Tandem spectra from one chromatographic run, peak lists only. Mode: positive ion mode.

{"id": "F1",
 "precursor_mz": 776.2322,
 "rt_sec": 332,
 "peak_list": {"184.0733": 25, "207.0319": 26, "223.0634": 67, "266.9990": 75, "281.0508": 157, "297.0825": 60, "341.0171": 154, "355.0684": 428, "371.0994": 448, "389.1134": 20, "415.0348": 29, "429.0880": 203, "445.1173": 217, "503.1071": 126, "519.1384": 51, "590.5238": 29, "591.5224": 53, "741.1910": 133, "776.2285": 999}}

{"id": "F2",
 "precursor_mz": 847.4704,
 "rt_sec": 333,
 "peak_list": {"195.0357": 164, "587.5272": 49, "662.6140": 70, "750.5823": 999, "789.6136": 57, "830.5385": 98}}

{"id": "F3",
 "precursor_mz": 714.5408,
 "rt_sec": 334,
 "peak_list": {"184.0728": 150, "262.2514": 141, "266.2731": 35, "294.2796": 178, "308.2905": 54, "308.3079": 83, "516.4698": 145, "534.5067": 218, "537.4760": 49, "552.5031": 17, "571.4796": 17, "572.4702": 34, "573.4789": 432, "577.0694": 28, "599.5001": 136, "599.5146": 543, "652.4394": 36, "654.1818": 72, "679.4954": 37, "696.5121": 37, "696.5410": 218, "696.5761": 56, "705.5295": 38, "714.5333": 999}}

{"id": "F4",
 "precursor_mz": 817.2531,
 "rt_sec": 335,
 "peak_list": {"59.0628": 87, "184.0733": 122, "184.0912": 16, "185.0703": 21, "195.0352": 40, "196.0366": 13, "401.1955": 13, "433.4959": 13, "589.2886": 11, "623.4056": 12, "623.4919": 16, "632.5588": 20, "636.6295": 12, "637.5877": 12, "637.6042": 20, "654.5920": 32, "655.6038": 31, "674.5214": 76, "720.5626": 8, "737.5474": 42, "748.5071": 17, "758.5490": 9, "759.5452": 9, "759.5716": 26, "764.5206": 17, "799.6202": 37, "800.5625": 31, "817.2596": 999}}

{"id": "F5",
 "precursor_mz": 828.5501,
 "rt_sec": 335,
 "peak_list": {"184.0719": 132, "549.5414": 26, "551.5030": 560, "634.4846": 27, "711.5909": 86, "713.5999": 68, "810.6812": 20, "811.5337": 101, "811.5673": 46, "828.5496": 999}}

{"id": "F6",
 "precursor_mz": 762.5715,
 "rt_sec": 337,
 "peak_list": {"184.0728": 227, "577.5128": 105, "621.4852": 69, "704.5196": 999, "762.5734": 584}}

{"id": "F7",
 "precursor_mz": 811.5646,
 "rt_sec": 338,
 "peak_list": {"184.0704": 30, "339.2870": 49, "340.2947": 38, "625.5222": 95, "626.5214": 999, "711.5894": 44, "713.5923": 38}}

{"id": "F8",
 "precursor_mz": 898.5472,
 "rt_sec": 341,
 "peak_list": {"184.0726": 115, "611.5361": 48, "704.5186": 999, "898.5494": 297}}

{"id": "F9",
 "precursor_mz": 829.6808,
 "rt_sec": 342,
 "peak_list": {"184.0730": 299, "285.2386": 41, "311.2580": 132, "313.2736": 112, "535.5020": 673, "552.5069": 27, "553.5184": 491, "730.5385": 328, "732.5923": 560, "771.4937": 39, "811.6664": 91, "812.5242": 38, "812.5500": 245, "829.6713": 999}}

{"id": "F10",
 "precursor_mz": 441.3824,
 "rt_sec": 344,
 "peak_list": {"59.0632": 999, "147.1363": 44, "153.0023": 45, "217.0294": 54, "260.9556": 117, "364.1904": 139, "365.3117": 69, "367.3633": 104, "383.3105": 584, "441.3886": 681}}

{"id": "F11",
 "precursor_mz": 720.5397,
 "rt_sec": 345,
 "peak_list": {"124.9996": 31, "184.0734": 999, "185.0767": 162, "282.2787": 146, "283.2820": 122, "308.2949": 103, "309.2964": 90, "575.5031": 41, "576.5093": 63, "577.5109": 399, "605.5478": 57, "702.5640": 42, "703.5463": 258}}

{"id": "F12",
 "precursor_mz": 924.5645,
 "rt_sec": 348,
 "peak_list": {"184.0734": 110, "730.5357": 999, "924.5671": 258}}

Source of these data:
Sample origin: Mus musculus
Method: QTOF positive mode
Strain: BKS (C57BLKS/J)
Material: sciatic nerve
Time: 36 weeks of age
Treatment: control diet
Genotype: db/+ heterozygote
Project: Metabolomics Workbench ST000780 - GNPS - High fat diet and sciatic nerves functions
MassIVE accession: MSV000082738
